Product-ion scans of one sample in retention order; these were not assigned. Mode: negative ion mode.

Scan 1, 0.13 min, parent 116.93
Mass:
116.93
Abund:
100

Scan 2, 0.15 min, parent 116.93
Mass:
100.92 116.93
Abund:
36 100

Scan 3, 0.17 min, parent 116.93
Mass:
116.93
Abund:
100

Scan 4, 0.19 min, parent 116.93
Mass:
100.93 116.93
Abund:
100 74

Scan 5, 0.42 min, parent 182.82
Mass:
100.92 182.82
Abund:
18 100

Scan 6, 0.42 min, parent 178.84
Mass:
178.84
Abund:
100

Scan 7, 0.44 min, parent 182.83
Mass:
100.92 182.83
Abund:
100 69

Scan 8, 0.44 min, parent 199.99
Mass:
116.97
Abund:
100

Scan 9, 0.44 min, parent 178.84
Mass:
178.84
Abund:
100

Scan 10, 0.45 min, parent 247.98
Mass:
120.91
Abund:
100

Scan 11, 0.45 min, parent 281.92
Mass:
126.91 180.83 199.99
Abund:
65 100 53

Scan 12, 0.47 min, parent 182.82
Mass:
181.84 182.83
Abund:
9 100

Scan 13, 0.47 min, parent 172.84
Mass:
126.90 128.89 130.89 170.84 172.84
Abund:
77 100 40 20 30

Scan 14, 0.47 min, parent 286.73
Mass:
180.82 182.83 184.82 184.86
Abund:
21 100 25 21

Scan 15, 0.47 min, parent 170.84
Mass:
126.89 170.84
Abund:
100 33

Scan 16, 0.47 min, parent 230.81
Mass:
126.90 230.81
Abund:
100 24

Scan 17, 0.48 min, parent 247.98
Mass:
126.91
Abund:
100

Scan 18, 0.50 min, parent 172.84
Mass:
128.89 172.84
Abund:
100 44

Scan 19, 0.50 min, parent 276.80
Mass:
126.91 136.88 138.88 140.87 152.94 153.03 154.93 156.93 170.85 172.84 174.84 180.83 188.85 195.03 198.84 214.84 232.80 276.80
Abund:
76 18 44 9 5 4 12 13 8 19 7 11 4 5 5 4 4 100

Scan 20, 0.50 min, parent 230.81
Mass:
126.90 139.04 230.81
Abund:
100 17 32

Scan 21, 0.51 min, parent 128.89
Mass:
126.91
Abund:
100

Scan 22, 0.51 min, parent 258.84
Mass:
126.90 136.88
Abund:
100 86

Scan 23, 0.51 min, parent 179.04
Mass:
179.04
Abund:
100

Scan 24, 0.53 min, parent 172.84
Mass:
128.89 172.84 172.88
Abund:
100 52 10

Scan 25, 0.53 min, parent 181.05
Mass:
118.94 180.83 180.84 181.05
Abund:
39 61 49 100

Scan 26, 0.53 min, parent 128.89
Mass:
126.91
Abund:
100

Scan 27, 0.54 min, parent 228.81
Mass:
126.91 228.81
Abund:
100 26

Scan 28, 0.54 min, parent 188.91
Mass:
126.91
Abund:
100

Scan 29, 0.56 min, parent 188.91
Mass:
126.91
Abund:
100

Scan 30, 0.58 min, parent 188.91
Mass:
126.90
Abund:
100

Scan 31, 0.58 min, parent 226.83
Mass:
126.90 226.83
Abund:
45 100

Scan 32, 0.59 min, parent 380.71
Mass:
126.90 380.72
Abund:
100 12

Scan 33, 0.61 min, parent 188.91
Mass:
126.90
Abund:
100

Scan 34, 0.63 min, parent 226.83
Mass:
100.93 226.83
Abund:
18 100

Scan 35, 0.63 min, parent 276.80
Mass:
126.90 276.80
Abund:
100 39

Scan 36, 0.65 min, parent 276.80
Mass:
126.90 276.80
Abund:
100 30

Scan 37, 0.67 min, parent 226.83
Mass:
226.83
Abund:
100

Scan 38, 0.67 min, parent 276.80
Mass:
126.91 276.80
Abund:
100 28

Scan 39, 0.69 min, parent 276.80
Mass:
126.90 276.80
Abund:
100 42

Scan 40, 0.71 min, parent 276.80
Mass:
126.90 276.80
Abund:
100 50

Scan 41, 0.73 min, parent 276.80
Mass:
126.90 276.80
Abund:
100 43

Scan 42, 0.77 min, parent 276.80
Mass:
126.90 276.80
Abund:
100 59

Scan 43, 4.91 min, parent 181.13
Mass:
138.07
Abund:
100

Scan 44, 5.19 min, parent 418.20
Mass:
294.90 418.20
Abund:
66 100

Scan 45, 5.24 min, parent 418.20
Mass:
163.09 174.10 190.10 199.10 344.88 418.19 418.20
Abund:
96 56 61 53 48 68 100

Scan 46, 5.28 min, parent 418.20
Mass:
163.09 190.10 294.91 310.13 344.88 418.20
Abund:
60 95 61 60 42 100

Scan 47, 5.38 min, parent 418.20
Mass:
118.04 148.06 163.09 164.09 190.10 201.12 202.12 218.10 252.09 312.91 334.90 390.17 418.17 418.20
Abund:
31 26 100 24 80 44 18 16 20 19 20 15 15 87

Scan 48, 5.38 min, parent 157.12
Mass:
117.95
Abund:
100

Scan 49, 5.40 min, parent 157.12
Mass:
116.95 157.12
Abund:
100 82

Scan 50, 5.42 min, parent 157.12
Mass:
157.12
Abund:
100

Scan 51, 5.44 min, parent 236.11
Mass:
177.09 192.11
Abund:
100 85

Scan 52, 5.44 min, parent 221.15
Mass:
205.12 221.15
Abund:
56 100

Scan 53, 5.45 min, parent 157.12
Mass:
116.95
Abund:
100

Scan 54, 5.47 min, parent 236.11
Mass:
177.09 192.11 236.10
Abund:
100 68 75

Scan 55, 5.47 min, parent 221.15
Mass:
205.12 221.16
Abund:
71 100

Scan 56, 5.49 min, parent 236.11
Mass:
192.12
Abund:
100

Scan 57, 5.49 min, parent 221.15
Mass:
206.13 221.07 221.15
Abund:
44 40 100

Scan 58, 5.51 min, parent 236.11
Mass:
236.11
Abund:
100

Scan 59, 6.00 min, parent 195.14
Mass:
176.90 195.14
Abund:
100 63

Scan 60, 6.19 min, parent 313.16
Mass:
126.91 188.93 188.94 206.95 279.60 313.16
Abund:
38 39 49 38 36 100

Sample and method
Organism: Asparagopsis taxiformis
Mass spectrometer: Bruker timsTOF
Sampling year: 2023
Time: Summer
Material: gametophyte thalli
This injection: month: 6; sample source: sample
Dataset: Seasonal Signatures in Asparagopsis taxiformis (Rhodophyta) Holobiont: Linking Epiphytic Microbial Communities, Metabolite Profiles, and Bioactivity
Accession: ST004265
